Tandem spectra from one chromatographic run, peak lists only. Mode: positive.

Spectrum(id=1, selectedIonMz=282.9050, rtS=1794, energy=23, data=[(59.0108,1000),(67.0119,985),(138.8542,964)])

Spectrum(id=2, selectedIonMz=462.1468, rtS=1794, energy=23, data=[(55.0434,538),(60.0929,504),(86.0376,622),(202.0656,1000),(450.2185,592)])

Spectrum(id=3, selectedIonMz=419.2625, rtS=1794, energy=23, data=[(57.0055,884),(75.0749,966),(85.9686,796),(88.9782,1000),(138.8716,935),(201.2430,873),(276.3121,887),(279.8933,808)])

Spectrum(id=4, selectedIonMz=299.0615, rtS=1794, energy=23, data=[(97.0106,573),(123.0580,652),(168.1231,541),(188.0256,548),(299.0616,1000)])

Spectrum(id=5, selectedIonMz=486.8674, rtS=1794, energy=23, data=[(83.1198,497),(127.9214,493),(173.2091,493),(202.0657,1000),(262.0177,519),(393.1475,552)])

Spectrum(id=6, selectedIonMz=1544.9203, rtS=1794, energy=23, data=[(154.7580,531),(160.5317,500),(202.0658,794),(202.0891,1000),(262.3143,569),(272.1709,545),(553.8546,517),(838.6972,543),(853.3085,554),(989.6205,541),(1024.7729,627)])

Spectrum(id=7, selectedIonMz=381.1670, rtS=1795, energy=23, data=[(111.0490,72),(111.0758,62),(222.9353,70),(301.0294,68),(381.1674,1000)])

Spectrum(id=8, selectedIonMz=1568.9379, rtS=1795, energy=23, data=[(194.1215,1000),(494.2508,885),(716.7929,807),(814.9364,889),(1272.5828,875)])

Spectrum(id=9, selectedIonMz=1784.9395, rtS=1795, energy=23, data=[(167.2743,666),(202.0889,1000),(214.9530,581),(290.2464,586),(324.2045,627),(326.6053,623),(350.3756,535),(406.3366,634),(510.9610,607),(1045.5736,682),(1430.7206,597),(1664.4166,715)])

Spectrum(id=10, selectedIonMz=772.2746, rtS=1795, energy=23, data=[(111.8431,1000),(167.9508,864),(192.1317,846),(207.7953,821),(225.0447,952),(462.3848,963),(768.2571,898)])

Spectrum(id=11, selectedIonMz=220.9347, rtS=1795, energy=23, data=[(90.9766,1000),(167.1524,259)])

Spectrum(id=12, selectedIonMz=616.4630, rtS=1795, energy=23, data=[(96.0259,864),(119.9948,849),(273.7168,790),(296.2245,823),(372.7086,1000),(535.3146,958)])

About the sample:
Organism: Homo sapiens
MS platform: Thermo Orbitrap Exploris 240
Study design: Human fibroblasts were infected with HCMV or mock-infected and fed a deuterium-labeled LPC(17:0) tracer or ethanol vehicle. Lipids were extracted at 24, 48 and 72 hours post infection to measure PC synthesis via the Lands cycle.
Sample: strain: HFF-hTERT fibroblasts; treatment: mock infection; material: cultured fibroblast cells; time: 48 hours post infection
Data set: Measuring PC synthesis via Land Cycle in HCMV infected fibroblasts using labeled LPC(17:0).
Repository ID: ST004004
